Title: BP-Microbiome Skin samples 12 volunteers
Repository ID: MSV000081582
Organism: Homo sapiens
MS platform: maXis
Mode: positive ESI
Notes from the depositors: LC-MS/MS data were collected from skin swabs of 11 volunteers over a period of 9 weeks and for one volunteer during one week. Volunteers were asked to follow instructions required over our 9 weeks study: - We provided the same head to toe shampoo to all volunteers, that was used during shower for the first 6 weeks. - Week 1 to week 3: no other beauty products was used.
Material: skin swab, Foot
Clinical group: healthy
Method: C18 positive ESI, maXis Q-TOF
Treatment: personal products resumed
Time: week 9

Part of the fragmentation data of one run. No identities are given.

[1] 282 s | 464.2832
96.0729 [34%]  111.0477 [25%]  139.1147 [34%]  143.1031 [36%]  171.1121 [37%]  193.1274 [32%]  218.1625 [28%]  227.1284 [31%]  241.1425 [38%]  245.1398 [34%]  260.1617 [28%]  267.2552 [27%]  296.1432 [34%]  316.1441 [36%]  341.0987 [35%]  345.1936 [26%]  346.1176 [36%]  349.1160 [25%]  351.2141 [27%]  357.2190 [33%]  359.2734 [27%]  374.2842 [34%]  395.2968 [32%]  401.1481 [27%]  421.1722 [27%]  421.2171 [37%]  429.2478 [100%]  447.2245 [29%]

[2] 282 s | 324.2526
109.0621 [34%]  115.0742 [20%]  173.0915 [41%]  176.1545 [4%]  177.0898 [42%]  197.1345 [35%]  203.1414 [42%]  221.1086 [26%]  225.1112 [31%]  250.9663 [32%]  267.2747 [32%]  270.1685 [25%]  281.1155 [9%]  283.0620 [51%]  285.2704 [30%]  287.1672 [28%]  291.1900 [27%]  300.1352 [29%]  304.1400 [39%]  307.0243 [36%]  307.0870 [22%]  307.1811 [13%]  309.2542 [25%]  324.2563 [100%]

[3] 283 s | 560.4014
89.0624 [65%]  124.0810 [50%]  129.1270 [60%]  133.0898 [61%]  143.1055 [100%]  152.0789 [52%]  165.1272 [63%]  193.1509 [42%]  229.1287 [51%]  305.2122 [41%]  329.1626 [45%]  333.2216 [47%]  351.2215 [55%]  351.2513 [56%]  365.1489 [45%]  390.1400 [46%]  398.1079 [44%]  420.9030 [41%]  425.9877 [50%]  463.0685 [54%]  492.8394 [42%]  517.3385 [39%]  523.3306 [46%]  525.2997 [45%]  543.3759 [38%]  544.3409 [43%]  556.5135 [41%]  560.4031 [95%]

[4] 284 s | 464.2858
81.0704 [67%]  107.0516 [71%]  121.0615 [55%]  133.0646 [66%]  149.0591 [53%]  153.0956 [75%]  183.1054 [70%]  220.1224 [57%]  223.9286 [69%]  227.1050 [66%]  227.1260 [71%]  242.1454 [61%]  243.1487 [70%]  257.1321 [66%]  259.1571 [53%]  267.1544 [100%]  270.1978 [64%]  291.1221 [88%]  302.2500 [59%]  329.2383 [59%]  332.0759 [55%]  349.1717 [77%]  370.2760 [64%]  397.2199 [59%]  405.3475 [54%]  412.2325 [61%]  427.2564 [72%]  429.2662 [73%]

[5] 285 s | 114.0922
84.0836 [15%]  98.9784 [2%]  114.0934 [100%]

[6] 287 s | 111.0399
79.0198 [100%]  93.0668 [43%]  96.0106 [88%]  99.0080 [88%]  105.0169 [43%]

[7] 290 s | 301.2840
85.0891 [27%]  95.0507 [30%]  121.1008 [22%]  149.0615 [30%]  178.0972 [27%]  187.0947 [24%]  207.1675 [18%]  213.0050 [14%]  222.8383 [11%]  225.1440 [17%]  236.7805 [9%]  237.8831 [8%]  238.9021 [29%]  240.2337 [100%]  241.2398 [35%]  242.1392 [8%]  242.8295 [3%]  256.9409 [16%]  265.2571 [25%]  266.2487 [15%]  285.2939 [25%]  301.2809 [57%]

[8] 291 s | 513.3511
83.0459 [72%]  122.1071 [78%]  125.0962 [78%]  133.0944 [72%]  137.9985 [75%]  142.1013 [52%]  151.1092 [56%]  229.2069 [59%]  233.1847 [57%]  236.0806 [59%]  253.1408 [63%]  275.1546 [54%]  285.0623 [56%]  285.1429 [63%]  307.1428 [59%]  313.2171 [64%]  322.2100 [56%]  339.2142 [61%]  364.2340 [60%]  366.1753 [59%]  367.2750 [59%]  386.0554 [60%]  387.2672 [54%]  423.2555 [53%]  466.3125 [74%]  479.2754 [57%]  495.3361 [100%]  497.2715 [59%]

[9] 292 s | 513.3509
99.0496 [27%]  110.0736 [22%]  135.1133 [20%]  167.1026 [19%]  183.1431 [25%]  187.0756 [20%]  193.1522 [22%]  209.0832 [18%]  218.1390 [19%]  239.1387 [18%]  273.1632 [25%]  286.1575 [17%]  287.1942 [19%]  291.1595 [21%]  307.1880 [18%]  341.3006 [16%]  343.2609 [17%]  387.2124 [16%]  414.2733 [21%]  426.3078 [17%]  461.3333 [17%]  477.2494 [20%]  477.3145 [21%]  481.2662 [20%]  492.3232 [17%]  493.2235 [19%]  502.2710 [25%]  513.3554 [100%]

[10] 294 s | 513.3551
101.0599 [21%]  109.0997 [17%]  111.0896 [29%]  137.0916 [19%]  173.1203 [16%]  173.1543 [27%]  203.1414 [20%]  226.1265 [24%]  227.1411 [22%]  237.1295 [20%]  245.0651 [25%]  248.9800 [24%]  291.0850 [22%]  313.1820 [17%]  329.2096 [17%]  345.0792 [20%]  353.0794 [16%]  381.9768 [17%]  406.9943 [16%]  407.2591 [16%]  430.8885 [17%]  434.2540 [18%]  453.9212 [19%]  457.1671 [16%]  459.3118 [18%]  481.3275 [17%]  490.6840 [18%]  513.3602 [100%]

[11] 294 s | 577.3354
107.9648 [41%]  125.0952 [59%]  165.1298 [43%]  173.0837 [41%]  181.1203 [47%]  213.0921 [45%]  213.1182 [56%]  227.1231 [100%]  294.0875 [51%]  365.1392 [54%]  373.2466 [41%]  377.1820 [47%]  415.3018 [47%]  419.8923 [46%]  427.3306 [54%]  429.2395 [41%]  430.2585 [46%]  455.1248 [42%]  533.8407 [46%]  541.3491 [47%]  542.1310 [44%]  543.3167 [45%]  547.2159 [52%]  560.3235 [44%]  574.3674 [49%]  574.5865 [61%]  575.3111 [69%]  577.3358 [43%]

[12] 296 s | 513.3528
125.0573 [18%]  127.0392 [22%]  128.0810 [20%]  163.0747 [22%]  184.9473 [24%]  188.9592 [24%]  191.1077 [19%]  227.1590 [19%]  232.1053 [21%]  233.1514 [22%]  235.0584 [22%]  235.1407 [24%]  273.1830 [20%]  295.1486 [22%]  311.1974 [19%]  315.2857 [27%]  332.2028 [32%]  358.2040 [20%]  371.2560 [20%]  391.2756 [26%]  397.2319 [20%]  408.2866 [18%]  415.7069 [21%]  427.3058 [20%]  450.9865 [19%]  466.2438 [19%]  479.2928 [23%]  513.3565 [100%]

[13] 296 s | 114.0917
96.0846 [18%]  114.0914 [100%]

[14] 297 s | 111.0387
87.0032 [86%]  88.0199 [77%]  97.0261 [61%]  100.0095 [79%]  100.0353 [100%]  111.0414 [61%]

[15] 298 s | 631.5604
128.9532 [17%]  140.0695 [20%]  174.1393 [20%]  204.1031 [19%]  211.1378 [20%]  222.0527 [16%]  229.1288 [17%]  249.2342 [16%]  250.2615 [19%]  278.2497 [20%]  279.1924 [22%]  280.2632 [75%]  281.2641 [19%]  298.2686 [28%]  299.2818 [18%]  316.2866 [100%]  317.1842 [17%]  317.2908 [21%]  318.3008 [19%]  319.1877 [16%]  322.9671 [17%]  325.1966 [17%]  333.1674 [17%]  338.2752 [21%]  444.2825 [20%]  579.3951 [17%]  599.8614 [17%]  629.3542 [22%]

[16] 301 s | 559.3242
107.0867 [43%]  111.0729 [41%]  161.1234 [44%]  175.0745 [53%]  183.1083 [43%]  185.1259 [42%]  189.1042 [41%]  227.1291 [100%]  249.1464 [43%]  256.1897 [55%]  266.0284 [49%]  273.0616 [52%]  299.1856 [58%]  301.1523 [48%]  313.8263 [48%]  317.2197 [48%]  383.2330 [41%]  415.2534 [42%]  441.2249 [44%]  455.3414 [49%]  496.9704 [44%]  504.3899 [43%]  507.3408 [43%]  519.4844 [53%]  523.3592 [51%]  525.1361 [58%]  557.3064 [41%]  557.3538 [77%]

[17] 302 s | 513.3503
107.0888 [17%]  133.0839 [18%]  151.1196 [22%]  156.0840 [29%]  163.1129 [23%]  185.1287 [23%]  189.1617 [23%]  191.0694 [23%]  207.1334 [20%]  229.1560 [23%]  234.0205 [18%]  262.1035 [16%]  275.1648 [19%]  294.0945 [19%]  355.1446 [18%]  355.2270 [23%]  355.2682 [17%]  368.3395 [16%]  369.7755 [18%]  460.3139 [19%]  461.3039 [21%]  479.2715 [16%]  479.3285 [18%]  492.5091 [23%]  499.2022 [21%]  500.4777 [20%]  511.3474 [23%]  513.3534 [100%]

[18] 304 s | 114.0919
85.8630 [12%]  114.0921 [100%]

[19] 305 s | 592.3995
133.1014 [26%]  175.0377 [23%]  177.0928 [20%]  203.1188 [21%]  227.1266 [100%]  236.1082 [21%]  245.1710 [30%]  247.1141 [22%]  267.1774 [22%]  272.2606 [24%]  273.1930 [22%]  291.0342 [24%]  291.1868 [23%]  293.2223 [22%]  349.1980 [21%]  351.2590 [20%]  368.2020 [24%]  369.2632 [20%]  399.2434 [25%]  400.2530 [28%]  401.2678 [23%]  450.2610 [21%]  533.4322 [22%]  534.3049 [22%]  555.3515 [21%]  557.3115 [25%]  571.3558 [25%]  590.3179 [23%]

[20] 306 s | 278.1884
91.0565 [100%]  101.0600 [53%]  105.0679 [48%]  127.1155 [50%]  129.0684 [35%]  149.0470 [41%]  151.1244 [33%]  157.0540 [58%]  163.0697 [27%]  170.9484 [35%]  178.0806 [33%]  188.1568 [22%]  190.0594 [30%]  194.1095 [34%]  205.0955 [39%]  211.1726 [29%]  211.2130 [19%]  233.1333 [44%]  239.1204 [14%]  241.1598 [45%]  243.8872 [40%]  278.1861 [66%]

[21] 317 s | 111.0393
79.0162 [93%]  88.0261 [97%]  90.0897 [81%]  92.0875 [8%]  96.0067 [67%]  97.0300 [84%]  99.0120 [100%]  100.0114 [82%]  100.0313 [81%]  108.0143 [58%]

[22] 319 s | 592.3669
76.9030 [35%]  121.0593 [33%]  125.0951 [40%]  141.0724 [38%]  152.0397 [43%]  171.0965 [34%]  190.1087 [43%]  224.1549 [36%]  227.1254 [48%]  228.1303 [43%]  245.1319 [39%]  266.1223 [48%]  275.1599 [36%]  277.2096 [34%]  321.9139 [36%]  338.2045 [40%]  339.1337 [36%]  369.2225 [71%]  371.2139 [38%]  374.2189 [40%]  387.2368 [100%]  399.2387 [36%]  401.2437 [36%]  495.2610 [36%]  520.3362 [41%]  555.8480 [37%]  557.3364 [38%]  575.3349 [40%]

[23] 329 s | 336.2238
115.0742 [89%]  225.1112 [100%]  268.9576 [64%]  270.0508 [67%]  272.8774 [75%]  293.8351 [48%]  302.2189 [61%]  317.1203 [74%]  317.1982 [74%]  321.1118 [56%]  321.2615 [87%]  336.2258 [66%]

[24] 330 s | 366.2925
80.9488 [37%]  95.0914 [30%]  133.0669 [33%]  148.1213 [13%]  155.1043 [40%]  171.1147 [45%]  187.0757 [34%]  225.0874 [39%]  237.2274 [39%]  247.1671 [36%]  249.8590 [16%]  279.0861 [34%]  295.0837 [38%]  297.0368 [37%]  297.1430 [34%]  326.0179 [41%]  330.0938 [21%]  330.8997 [10%]  343.3825 [49%]  355.9614 [38%]  356.2503 [4%]  366.2962 [100%]

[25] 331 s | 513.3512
94.0629 [36%]  125.0973 [36%]  140.0707 [34%]  153.0907 [75%]  165.1119 [63%]  209.1609 [35%]  211.1349 [46%]  214.0654 [34%]  229.1649 [39%]  275.1184 [50%]  283.0855 [36%]  309.2402 [35%]  321.2046 [36%]  331.2108 [35%]  337.0904 [39%]  370.2684 [34%]  382.6959 [35%]  399.0208 [40%]  440.9742 [34%]  442.3445 [52%]  443.3234 [35%]  446.1616 [36%]  475.2756 [37%]  481.3231 [45%]  495.3981 [50%]  507.4973 [36%]  511.2951 [43%]  513.3554 [100%]

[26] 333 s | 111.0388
79.0187 [100%]  97.0282 [68%]  98.0885 [85%]  99.0101 [76%]  111.0351 [74%]

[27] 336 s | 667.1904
113.0637 [21%]  149.0543 [19%]  162.1343 [19%]  179.1114 [18%]  183.1029 [27%]  191.1408 [19%]  220.9018 [17%]  237.1479 [19%]  245.1368 [17%]  312.2154 [23%]  327.1030 [18%]  332.1522 [18%]  348.2661 [21%]  353.0786 [100%]  353.1266 [37%]  353.2513 [21%]  354.0822 [60%]  355.0746 [68%]  355.2793 [24%]  356.0690 [21%]  356.2767 [18%]  376.2098 [18%]  399.0726 [18%]  438.2151 [18%]  482.2963 [20%]  510.1745 [20%]  571.3795 [23%]  619.2349 [21%]

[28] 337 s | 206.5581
105.0311 [100%]  127.1468 [29%]  160.9909 [36%]  180.8448 [13%]  195.0550 [43%]  197.0172 [29%]  203.1159 [31%]

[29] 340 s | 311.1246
113.8493 [12%]  125.0974 [43%]  134.0733 [33%]  139.0890 [9%]  173.1178 [39%]  175.0430 [27%]  175.2087 [4%]  204.1117 [25%]  216.1852 [39%]  233.1971 [31%]  258.1023 [32%]  268.2573 [25%]  275.2010 [17%]  291.2649 [12%]  292.2292 [42%]  293.1679 [29%]  294.2172 [25%]  303.0630 [4%]  309.1251 [25%]  309.1985 [32%]  311.1268 [100%]

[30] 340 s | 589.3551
120.9557 [45%]  125.0952 [77%]  167.1053 [54%]  177.1613 [47%]  198.8549 [54%]  205.0756 [40%]  209.1236 [43%]  225.1502 [46%]  250.0509 [39%]  267.1904 [44%]  285.1665 [54%]  289.1370 [100%]  290.1396 [58%]  294.1899 [62%]  298.1550 [44%]  323.2852 [57%]  337.1028 [58%]  347.1653 [49%]  354.3320 [42%]  383.2485 [57%]  387.2440 [39%]  393.1854 [46%]  401.2240 [53%]  415.2453 [53%]  448.2217 [51%]  471.3057 [46%]  481.2754 [48%]  491.3361 [42%]

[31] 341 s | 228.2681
95.0876 [73%]  97.1007 [58%]  104.0982 [9%]  151.0463 [74%]  160.1182 [9%]  186.1145 [32%]  206.7902 [100%]  209.1524 [79%]

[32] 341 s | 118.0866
100.0215 [16%]  112.2071 [8%]  118.0878 [100%]

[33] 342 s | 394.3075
80.9543 [21%]  110.0716 [29%]  110.0946 [22%]  119.9052 [25%]  124.1144 [26%]  149.0278 [34%]  156.0805 [33%]  172.9401 [20%]  177.1323 [28%]  215.0352 [20%]  223.0731 [27%]  227.1143 [24%]  231.1405 [18%]  231.9906 [25%]  266.9502 [22%]  280.9260 [22%]  314.1436 [19%]  318.2795 [29%]  321.3297 [18%]  327.1752 [22%]  348.2961 [25%]  353.1657 [21%]  361.1641 [18%]  373.1703 [26%]  377.2935 [19%]  379.8356 [30%]  392.2205 [19%]  394.3080 [100%]

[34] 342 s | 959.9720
91.0585 [43%]  92.0609 [47%]  165.0891 [41%]  235.0954 [51%]  250.1485 [43%]  260.1281 [45%]  267.0444 [41%]  267.1613 [55%]  315.1944 [45%]  337.9892 [47%]  381.1307 [41%]  395.0326 [49%]  411.2247 [43%]  441.1918 [41%]  443.1356 [42%]  468.3286 [45%]  495.2926 [39%]  510.1974 [52%]  516.2411 [53%]  548.3517 [43%]  595.9781 [42%]  624.2346 [52%]  643.0544 [50%]  676.0217 [40%]  898.1774 [43%]  906.8968 [40%]  957.9755 [65%]  959.9657 [100%]

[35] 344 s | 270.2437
123.1175 [50%]  129.1293 [68%]  151.0145 [43%]  166.1302 [39%]  179.1407 [28%]  191.1847 [53%]  228.2630 [100%]  235.1988 [45%]  253.1568 [32%]  262.1613 [55%]

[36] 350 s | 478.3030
100.0771 [44%]  140.0707 [100%]  153.0907 [32%]  164.9383 [65%]  177.1163 [42%]  183.0974 [35%]  189.1205 [53%]  193.1606 [51%]  200.1492 [35%]  205.1182 [35%]  220.9284 [50%]  223.0906 [35%]  241.1103 [42%]  263.1504 [46%]  268.7979 [37%]  364.2568 [46%]  389.2454 [40%]  417.2527 [34%]  419.1716 [29%]  423.2719 [38%]  426.8376 [44%]  434.9503 [66%]  441.1683 [34%]  441.3148 [50%]  444.3160 [44%]  462.3032 [40%]  476.1905 [29%]  476.3163 [31%]

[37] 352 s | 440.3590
153.0857 [44%]  159.1147 [33%]  175.0376 [44%]  189.1150 [29%]  199.1436 [32%]  218.2007 [39%]  236.2395 [45%]  243.1735 [36%]  253.2010 [36%]  254.9818 [34%]  263.1987 [30%]  280.9489 [36%]  283.1843 [48%]  291.1968 [47%]  332.1920 [38%]  355.1818 [32%]  356.8922 [29%]  371.9074 [48%]  380.2033 [28%]  388.2889 [33%]  390.2343 [39%]  394.2896 [49%]  397.2240 [31%]  405.1756 [40%]  423.1042 [41%]  423.3382 [100%]  438.1276 [41%]  438.7436 [38%]

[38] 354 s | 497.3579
127.0750 [36%]  135.0856 [27%]  140.0683 [36%]  141.0912 [26%]  167.1077 [27%]  179.0873 [29%]  179.1060 [27%]  183.1081 [29%]  198.1853 [34%]  199.1744 [34%]  199.8848 [35%]  202.0520 [36%]  242.1392 [26%]  263.2341 [32%]  274.1925 [26%]  307.8120 [25%]  311.2254 [35%]  316.9504 [36%]  345.1677 [26%]  367.2982 [31%]  439.3167 [33%]  461.3290 [28%]  477.2798 [26%]  479.3579 [31%]  494.2482 [31%]  495.1414 [28%]  495.3216 [44%]  497.3605 [100%]

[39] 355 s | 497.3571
87.9720 [43%]  140.0683 [32%]  171.0133 [37%]  177.1135 [30%]  179.1113 [32%]  184.0736 [96%]  185.0744 [30%]  188.0885 [40%]  205.1267 [41%]  211.1348 [30%]  215.0903 [31%]  215.1428 [39%]  217.1008 [54%]  245.1366 [32%]  247.9270 [30%]  277.2094 [39%]  283.0954 [46%]  313.1819 [34%]  321.9281 [29%]  335.2532 [33%]  408.1781 [34%]  421.1762 [28%]  455.1458 [29%]  478.3400 [29%]  481.2923 [32%]  495.2121 [32%]  495.3000 [30%]  497.3630 [100%]

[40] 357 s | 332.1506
105.0393 [36%]  131.0884 [27%]  149.0594 [100%]  149.1635 [3%]  150.0705 [37%]  151.1512 [34%]  163.1127 [26%]  185.1366 [19%]  227.1350 [24%]  243.9118 [30%]  253.2135 [23%]  261.1900 [30%]  271.2085 [23%]  279.2321 [11%]  293.2085 [32%]  298.2440 [13%]  299.2473 [13%]  304.9136 [15%]  304.9969 [17%]  313.2065 [23%]  313.3261 [11%]  322.7204 [29%]

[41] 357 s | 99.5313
79.0180 [11%]  84.9058 [23%]  88.0055 [50%]  88.0240 [100%]  97.0310 [54%]

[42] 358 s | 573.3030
133.0898 [40%]  142.9509 [40%]  157.0788 [36%]  171.0679 [55%]  185.1934 [32%]  187.1517 [58%]  189.1040 [27%]  200.0647 [40%]  227.1769 [27%]  275.8112 [33%]  284.2773 [41%]  295.0597 [34%]  301.2555 [42%]  309.2016 [29%]  313.2711 [100%]  315.2821 [40%]  343.1541 [32%]  361.2126 [38%]  429.2557 [29%]  493.3250 [36%]  525.3223 [38%]  537.2914 [43%]  539.3479 [42%]  541.2378 [42%]  554.2694 [45%]  555.4119 [42%]  558.2640 [30%]  571.4123 [33%]

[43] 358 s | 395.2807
101.0599 [52%]  121.0593 [32%]  133.0990 [35%]  150.0875 [41%]  168.0728 [39%]  173.0601 [47%]  183.1162 [50%]  205.0669 [38%]  232.0748 [74%]  234.1480 [50%]  325.1283 [50%]  333.2035 [36%]  340.2840 [49%]  350.2349 [32%]  352.1385 [41%]  353.1577 [35%]  357.1501 [40%]  361.3146 [40%]  375.2693 [35%]  377.1625 [39%]  378.3139 [54%]  379.1960 [34%]  379.2579 [64%]  379.3121 [50%]  380.2303 [69%]  380.3117 [39%]  393.2205 [33%]  395.2815 [100%]

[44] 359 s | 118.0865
99.9558 [16%]  100.0293 [16%]  118.0881 [100%]

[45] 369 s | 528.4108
89.0606 [59%]  99.0813 [38%]  125.0996 [49%]  127.1160 [41%]  133.0847 [100%]  163.0748 [44%]  209.1552 [35%]  228.1669 [56%]  231.1766 [41%]  341.1907 [35%]  351.2664 [46%]  365.1516 [36%]  373.3082 [38%]  402.8941 [35%]  414.1118 [34%]  427.1129 [54%]  440.1399 [48%]  459.3077 [50%]  465.2702 [41%]  471.3229 [43%]  485.1338 [37%]  508.3397 [42%]  512.3963 [58%]  517.2845 [44%]  526.3211 [35%]  526.3588 [44%]  526.4078 [39%]  528.4039 [100%]

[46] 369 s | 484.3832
91.0603 [50%]  99.1149 [33%]  101.0600 [41%]  127.1110 [40%]  135.1250 [50%]  140.0681 [48%]  141.1716 [53%]  145.1006 [41%]  151.1513 [33%]  161.0578 [35%]  165.0864 [39%]  167.0707 [41%]  221.1797 [52%]  227.1260 [40%]  243.1582 [67%]  273.2488 [45%]  278.9002 [53%]  365.1419 [41%]  399.1819 [37%]  405.2998 [51%]  417.2488 [36%]  441.3334 [33%]  447.2962 [38%]  451.4006 [41%]  467.3555 [100%]  468.3731 [33%]  469.3570 [36%]  484.3782 [69%]

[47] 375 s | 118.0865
105.4390 [25%]  118.0866 [100%]

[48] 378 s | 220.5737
105.0342 [100%]  105.0984 [24%]  163.0773 [31%]  166.8407 [21%]  173.0341 [29%]  184.0294 [40%]  193.0115 [34%]  197.0119 [49%]  209.0686 [79%]  215.0307 [35%]  215.0555 [45%]  218.0726 [76%]  218.1421 [9%]

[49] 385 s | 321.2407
103.0904 [12%]  125.0951 [4%]  157.0539 [16%]  165.0506 [17%]  170.0968 [15%]  173.0967 [14%]  211.1782 [17%]  246.2303 [16%]  254.1983 [16%]  263.2406 [46%]  264.2414 [16%]  275.1447 [18%]  277.3452 [4%]  277.8983 [12%]  281.2488 [15%]  294.9095 [11%]  299.1373 [7%]  303.2358 [17%]  305.1740 [10%]  313.0236 [21%]  321.2437 [100%]

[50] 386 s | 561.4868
124.1253 [18%]  161.0880 [14%]  173.1438 [21%]  175.0349 [15%]  185.1474 [18%]  191.1489 [20%]  205.0868 [15%]  219.1001 [17%]  231.1220 [16%]  239.1756 [16%]  250.1261 [15%]  261.1065 [14%]  262.1451 [14%]  283.2029 [15%]  294.7115 [16%]  318.1903 [19%]  319.2692 [27%]  321.2775 [18%]  357.8203 [16%]  391.3582 [25%]  403.2251 [13%]  419.3912 [21%]  432.3875 [16%]  433.4050 [14%]  437.1793 [15%]  451.3200 [13%]  531.3448 [18%]  561.4888 [100%]

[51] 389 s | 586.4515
93.0726 [33%]  105.0719 [37%]  133.0838 [100%]  137.1289 [31%]  143.0889 [26%]  155.1835 [26%]  156.0987 [37%]  171.1147 [29%]  175.1007 [26%]  177.1127 [63%]  188.8171 [29%]  198.0846 [31%]  202.1001 [29%]  227.1290 [26%]  228.0317 [31%]  257.1927 [45%]  285.0522 [35%]  286.1541 [30%]  305.8273 [31%]  343.1394 [32%]  343.2205 [29%]  371.2061 [26%]  429.2723 [31%]  438.1900 [41%]  547.2762 [36%]  553.2778 [37%]  569.4320 [42%]  586.4542 [93%]
